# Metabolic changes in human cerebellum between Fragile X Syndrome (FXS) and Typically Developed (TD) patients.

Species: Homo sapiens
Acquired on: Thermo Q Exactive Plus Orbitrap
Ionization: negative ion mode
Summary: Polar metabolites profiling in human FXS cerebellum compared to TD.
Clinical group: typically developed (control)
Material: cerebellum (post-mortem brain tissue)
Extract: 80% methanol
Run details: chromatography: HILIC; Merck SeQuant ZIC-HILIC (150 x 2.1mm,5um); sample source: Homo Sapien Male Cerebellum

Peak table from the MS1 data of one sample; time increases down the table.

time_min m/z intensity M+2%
6.08 130.040 1.8e5 -
6.08 150.066 1.7e5 -
6.08 159.067 1.6e5 -
6.08 105.045 1.6e5 -
6.08 100.984 1.5e5 -
6.08 137.035 1.4e5 -
6.08 118.040 1.4e5 -
6.08 175.062 1.4e5 -
6.08 162.066 1.2e5 -
6.08 144.056 1.1e5 -
6.08 177.077 1.0e5 -
6.08 202.073 7.2e4 -
6.08 173.046 6.9e4 -
6.08 190.073 6.5e4 -
6.08 160.051 6.3e4 -
6.08 288.966 6.2e4 -
6.08 201.077 5.3e4 -
6.08 225.089 5.2e4 -
6.08 230.104 4.8e4 -
6.08 228.089 4.7e4 -
6.08 93.008 4.6e4 -
6.08 255.100 4.3e4 -
6.08 215.093 3.1e4 -
6.08 115.050 2.9e4 -
6.08 232.084 2.8e4 -
6.08 243.100 2.8e4 -
6.08 227.104 2.6e4 -
6.08 127.050 2.5e4 -
6.08 229.084 2.5e4 -
6.08 174.905 2.2e4 -
6.08 266.116 2.1e4 -
6.10 92.928 9.6e4 -
6.10 116.932 3.1e4 -
6.10 203.067 2.7e4 -
6.13 97.028 3.0e4 -
6.13 143.034 2.3e4 -
6.13 338.795 2.2e4 -
6.15 338.019 3.4e4 -
6.15 113.023 3.1e4 -
6.15 190.858 3.1e4 -
6.15 194.876 2.8e4 -
6.15 207.139 2.4e4 -
6.15 337.797 2.1e4 -
6.18 155.045 4.4e4 -
6.18 168.102 2.9e4 -
6.18 190.848 2.3e4 -
6.20 131.035 1.5e5 -
6.20 91.029 1.3e5 -
6.20 172.062 5.5e4 -
6.20 138.909 5.0e4 -
6.20 202.073 4.8e4 -
6.20 262.987 4.8e4 -
6.20 133.040 2.9e4 -
6.20 191.093 2.7e4 -
6.20 210.078 2.7e4 -
6.20 119.024 2.7e4 -
6.20 200.895 2.6e4 -
6.20 82.953 2.2e4 -
6.20 160.062 2.2e4 -
6.23 189.087 4.4e4 -
6.23 201.077 2.9e4 -
6.23 133.059 2.3e4 -
6.23 156.066 2.2e4 -
6.23 302.022 2.1e4 -
6.25 143.915 1.3e5 -
6.25 149.010 3.9e4 -
6.25 116.923 3.5e4 -
6.25 259.130 3.3e4 -
6.25 151.039 2.9e4 -
6.25 342.988 2.5e4 -
6.25 306.058 2.1e4 -
6.27 96.976 2.7e4 -
6.30 116.071 1.4e5 -
6.30 131.035 7.0e4 -
6.30 165.005 2.8e4 -
6.30 244.906 2.3e4 -
6.30 136.996 2.3e4 -
6.32 185.092 6.0e4 -
6.32 224.956 4.0e4 -
6.32 137.891 2.7e4 -
6.32 171.040 2.5e4 -
6.32 99.044 2.5e4 -
6.32 226.952 2.2e4 -
6.32 200.173 2.2e4 -
6.35 165.076 5.4e4 -
6.37 101.060 1.3e5 -
6.37 138.019 2.7e4 -
6.40 325.042 2.1e5 -
6.40 152.022 1.4e5 -
6.40 236.004 1.4e5 -
6.40 115.039 1.3e5 -
6.40 248.957 9.3e4 -
6.40 303.060 8.8e4 -
6.40 290.944 8.3e4 -
6.40 188.981 6.6e4 -
6.40 341.016 5.6e4 -
6.40 135.944 4.2e4 -
6.40 340.070 3.1e4 -
6.40 224.946 3.1e4 -
6.42 92.024 2.0e5 -
6.42 124.051 1.8e5 -
6.42 150.066 1.8e5 -
6.42 122.035 1.8e5 -
6.42 82.029 1.7e5 -
6.42 175.062 1.6e5 -
6.42 108.019 1.5e5 -
6.42 186.078 1.5e5 -
6.42 107.024 1.5e5 -
6.42 133.051 1.4e5 -
6.42 95.024 1.3e5 -
6.42 110.035 1.2e5 -
6.42 99.019 1.1e5 -
6.42 162.066 1.0e5 -
6.42 97.039 1.0e5 -
6.42 111.055 9.7e4 -
6.42 125.035 9.6e4 -
6.42 198.078 8.6e4 -
6.42 213.000 7.7e4 -
6.42 184.062 7.3e4 -
6.42 123.019 6.6e4 -
6.42 214.072 5.8e4 -
6.42 138.030 5.7e4 -
6.42 362.114 5.7e4 -
6.42 213.089 5.3e4 -
6.42 225.089 5.2e4 -
6.42 228.089 4.9e4 -
6.42 113.034 4.2e4 -
6.42 115.050 3.7e4 -
6.42 230.105 3.7e4 -
6.42 243.100 3.5e4 -
6.42 286.947 2.9e4 -
6.42 282.111 2.7e4 -
6.42 100.003 2.7e4 -
6.42 241.084 2.6e4 -
6.42 255.100 2.6e4 -
6.42 224.094 2.4e4 -
6.42 491.234 2.2e4 -
6.42 306.918 2.1e4 -
6.43 477.218 3.8e4 -
6.43 324.025 2.6e4 -
6.45 251.951 1.5e5 -
6.45 252.950 6.0e4 -
6.45 268.962 5.6e4 -
6.45 286.026 4.5e4 -
6.45 228.974 3.7e4 -
6.45 191.997 2.6e4 -
6.45 235.987 2.5e4 -
6.45 347.024 2.4e4 -
6.45 368.031 3.8e4 -
6.47 191.019 9.2e4 -
6.47 233.992 5.3e4 -
6.47 463.203 3.5e4 -
6.49 131.035 1.4e5 -
6.49 150.066 1.3e5 -
6.49 190.001 7.3e4 -
6.49 177.077 7.2e4 -
6.49 144.056 5.7e4 -
6.49 191.093 3.3e4 -
6.49 172.006 3.1e4 -
6.49 116.922 3.0e4 -
6.52 152.995 1.7e5 -
6.52 157.051 1.5e5 -
6.52 121.051 1.0e5 -
6.52 215.997 7.5e4 -
6.52 289.071 6.1e4 -
6.52 202.073 5.2e4 -
6.52 190.073 4.3e4 -
6.52 160.051 4.1e4 -
6.52 133.059 3.5e4 -
6.52 174.067 2.8e4 -
6.52 151.039 2.6e4 -
6.52 236.060 2.4e4 -
6.52 232.083 2.3e4 -
6.52 178.061 2.3e4 -
6.52 227.105 2.3e4 -
6.54 123.044 9.8e4 -
6.54 183.138 2.2e4 -
6.57 201.049 3.4e4 -
6.57 100.003 2.7e4 -
6.57 215.093 2.4e4 -
6.57 142.050 2.4e4 -
6.59 90.932 2.1e5 -
6.59 199.097 3.3e4 -
6.59 109.076 3.1e4 -
6.59 116.034 2.2e4 -
6.59 108.055 2.2e4 -
6.60 282.085 5.3e4 -
6.62 114.055 1.5e5 -
6.62 157.086 1.1e5 -
6.62 187.097 5.9e4 -
6.62 116.923 3.0e4 -
6.62 162.959 2.9e4 -
6.62 123.019 2.5e4 -
6.62 194.876 2.2e4 -
6.64 131.035 1.6e5 -
6.64 206.046 6.7e4 -
6.64 172.062 6.1e4 -
6.64 146.071 4.9e4 -
6.64 225.089 4.3e4 -
6.64 210.078 4.2e4 -
6.64 164.046 4.1e4 -
6.64 156.920 3.9e4 -
6.64 214.073 3.8e4 -
6.64 200.094 3.5e4 -
6.64 165.077 2.9e4 -
6.64 135.055 2.8e4 -
6.64 160.062 2.7e4 -
6.64 200.173 2.5e4 -
6.64 166.957 2.4e4 -
6.64 242.104 2.4e4 -
6.64 241.084 2.3e4 -
6.64 108.044 2.3e4 -
6.64 220.887 2.2e4 -
6.64 224.094 2.1e4 -
6.66 101.060 1.4e5 -
6.66 150.066 1.0e5 -
6.66 216.089 4.6e4 -
6.66 173.046 4.5e4 -
6.66 258.182 3.6e4 -
6.66 116.931 2.8e4 -
6.66 162.913 2.5e4 -
6.66 207.139 2.2e4 -
6.66 215.104 2.2e4 -
6.69 168.102 2.7e4 -
6.69 250.037 2.5e4 -
6.69 111.044 2.4e4 -
6.69 116.932 2.3e4 -
6.71 199.033 3.3e4 -
6.71 355.188 2.2e4 -
6.74 120.065 1.3e5 -
6.74 131.035 5.4e4 -
6.74 74.989 3.0e4 -
6.74 219.098 2.7e4 -
6.74 99.044 2.5e4 -
6.74 111.008 2.2e4 -
6.74 285.039 5.9e4 -
6.79 115.920 1.2e5 -
6.79 213.981 4.1e4 -
6.79 172.105 2.3e4 -
6.79 233.971 2.3e4 -
6.79 287.035 2.2e4 -
6.81 231.976 4.4e4 -
6.81 373.032 2.4e4 -
6.81 187.986 2.4e4 -
6.81 244.987 2.3e4 -
6.81 341.967 2.2e4 -
6.83 100.932 1.6e5 -
6.83 218.022 1.1e5 -
6.83 170.996 8.4e4 -
6.83 219.992 5.7e4 -
6.83 351.050 5.5e4 -
6.83 204.087 4.2e4 -
6.83 269.024 3.4e4 -
6.83 279.099 2.9e4 -
6.83 139.006 2.8e4 -
6.83 132.922 2.7e4 -
6.83 299.982 2.4e4 -
6.84 273.077 3.4e4 -
6.86 236.002 2.0e5 -
6.86 254.015 1.6e5 -
6.86 391.155 1.1e5 -
6.86 217.991 1.1e5 -
6.86 265.044 1.1e5 -
6.86 187.108 1.0e5 -
6.86 99.925 9.7e4 -
6.86 245.114 8.8e4 -
6.86 91.029 8.1e4 -
6.86 399.097 6.8e4 -
6.86 297.977 6.1e4 -
6.86 140.071 5.7e4 -
6.86 319.985 5.0e4 -
6.86 145.061 3.7e4 -
6.86 169.086 3.6e4 -
6.86 249.981 3.5e4 -
6.86 214.056 3.3e4 -
6.86 227.104 2.9e4 -
6.86 276.983 2.8e4 -
6.86 166.061 2.3e4 -
6.86 335.959 2.2e4 -
6.86 383.123 1.5e5 -
6.86 421.079 3.6e4 -
6.88 120.065 1.4e5 -
6.88 101.060 1.3e5 -
6.88 279.992 1.2e5 -
6.88 149.044 1.1e5 -
6.88 328.017 5.3e4 -
6.88 163.039 3.8e4 -
6.88 417.061 3.8e4 -
6.88 332.135 3.6e4 -
6.88 272.884 3.1e4 -
6.89 405.105 4.1e4 -
6.89 251.987 2.6e4 15
6.91 90.932 2.1e5 -
6.91 152.064 6.7e4 -
6.91 253.997 6.7e4 -
6.91 242.041 6.5e4 -
6.91 297.987 5.1e4 -
6.91 258.015 3.9e4 -
6.91 233.984 3.4e4 -
6.91 216.099 3.4e4 -
6.91 173.042 3.1e4 -
6.91 106.917 2.4e4 -
6.93 131.035 5.6e4 -
6.93 255.992 3.8e4 -
6.93 404.105 3.5e4 -
6.93 107.049 2.7e4 -
6.93 259.130 4.2e4 -
6.95 195.905 1.5e5 -
6.95 196.903 3.7e4 -
6.95 116.932 3.1e4 -
6.96 319.969 2.4e4 -
6.98 283.069 8.2e4 -
6.98 236.870 7.3e4 -
6.98 175.072 4.5e4 -
6.98 222.044 3.6e4 -
6.98 228.099 2.7e4 -
6.98 143.034 2.5e4 -
6.98 190.848 2.2e4 -
7.00 91.029 1.3e5 -
7.00 82.028 1.2e5 -
7.00 92.024 9.1e4 -
7.00 124.051 7.4e4 -
7.00 121.051 7.4e4 -
7.00 107.024 7.0e4 -
7.00 147.067 5.3e4 -
7.00 125.035 4.9e4 -
7.00 110.035 4.8e4 -
7.00 172.062 4.1e4 -
7.00 122.024 3.7e4 -
7.00 144.974 3.5e4 -
7.00 160.051 2.4e4 -
7.00 334.798 2.3e4 -
7.00 137.891 2.3e4 -
7.00 151.050 2.3e4 -
7.03 131.035 9.1e4 -
7.03 162.066 5.5e4 -
7.03 123.019 3.1e4 -
7.05 100.984 1.6e5 -
7.05 204.913 4.3e4 -
7.05 97.039 3.8e4 -
7.05 200.895 3.6e4 -
7.05 116.923 3.4e4 -
7.05 220.887 2.3e4 -
7.05 164.082 2.3e4 -
7.08 136.918 3.2e4 -
7.08 94.992 2.7e4 -
7.08 240.888 2.3e4 -
7.10 145.086 3.4e4 -
7.10 168.102 2.6e4 -
7.10 214.898 2.3e4 -
7.10 74.992 2.2e4 -
7.10 182.854 2.2e4 -
7.12 148.051 1.4e5 -
7.12 131.035 9.6e4 -
7.12 175.062 8.5e4 -
7.12 177.077 5.2e4 -
7.12 338.019 4.4e4 -
7.12 146.071 4.1e4 -
7.12 202.073 3.9e4 -
7.12 198.078 3.7e4 -
7.12 173.046 3.6e4 -
7.12 164.046 3.1e4 -
7.12 166.061 3.1e4 -
7.12 139.050 3.0e4 -
7.12 135.055 2.5e4 -
7.12 200.173 2.3e4 -
7.12 230.105 2.2e4 -
7.12 182.864 2.2e4 -
7.15 92.928 1.3e5 -
7.17 83.024 1.7e5 -
7.17 136.051 9.6e4 -
7.17 134.071 3.2e4 -
7.17 194.876 3.1e4 -
7.17 216.869 3.1e4 -
7.17 138.019 2.7e4 -
7.17 82.960 2.6e4 -
7.17 199.097 2.6e4 -
7.17 356.120 2.5e4 -
7.17 160.097 2.4e4 -
7.17 206.103 2.2e4 -
7.20 84.008 2.0e5 -
7.20 133.991 1.5e5 -
7.20 120.065 1.4e5 -
7.20 220.007 1.1e5 -
7.20 122.035 9.0e4 -
7.20 133.051 7.4e4 -
7.20 150.066 6.4e4 -
7.20 138.066 4.2e4 -
7.20 116.931 3.4e4 -
7.20 94.029 3.2e4 -
7.20 141.016 2.9e4 -
7.20 166.957 2.4e4 -
7.20 93.008 2.4e4 -
7.20 161.082 2.3e4 -
7.20 152.071 2.3e4 -
7.22 101.023 2.1e5 -
7.22 383.115 7.4e4 4
7.22 131.035 7.1e4 -
7.22 287.052 5.1e4 -
7.22 234.955 5.1e4 -
